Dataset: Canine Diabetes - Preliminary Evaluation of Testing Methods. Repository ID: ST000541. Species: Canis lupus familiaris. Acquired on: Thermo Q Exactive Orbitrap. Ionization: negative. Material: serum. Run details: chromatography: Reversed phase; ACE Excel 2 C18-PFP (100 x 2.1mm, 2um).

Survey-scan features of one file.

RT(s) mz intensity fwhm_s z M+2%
412 327.0009 1.3e5 5 1 -
412 363.1193 1.1e5 2 - -
412 170.0572 1.0e5 4 - -
412 110.0359 1.0e5 60 - -
412 219.0775 7.8e4 3 - -
412 250.0408 7.8e4 3 1 41
412 81.0452 7.8e4 3 - -
413 259.0134 5.0e5 5 - -
413 126.0311 4.8e5 3 1 -
413 301.0227 2.3e5 3 1 -
413 125.0357 2.2e5 91 - -
413 300.1200 1.2e5 2 1 -
413 212.1292 1.0e5 1 - -
413 448.1440 9.2e4 2 - -
413 155.0463 9.0e4 74 - -
413 154.0623 1.4e5 4 - -
414 359.0556 1.8e5 3 1 -
414 414.0764 8.5e4 2 - -
414 369.0772 7.2e4 2 - -
414 347.0959 4.0e5 2 1 -
414 203.0019 2.4e5 4 1 -
414 92.0250 2.0e5 1 - -
414 420.0894 8.7e4 2 1 -
415 332.1110 1.0e5 2 - -
415 127.0403 1.7e5 3 - -
415 135.0313 1.6e5 3 - -
415 108.0202 1.2e5 89 - -
416 220.9395 3.9e5 28 - -
416 107.0250 1.6e5 82 - -
416 96.0088 1.2e5 53 - -
416 95.0247 8.3e4 81 - -
416 306.9256 2.1e5 20 - -
416 312.9427 8.7e4 19 - -
416 218.9458 3.2e5 30 1 -
416 205.0730 2.5e5 2 1 -
416 176.0387 2.0e5 3 - -
417 291.1085 8.0e4 2 - -
417 262.9356 1.6e5 25 - -
418 229.1192 3.3e5 2 1 -
418 309.1090 1.1e5 2 1 -
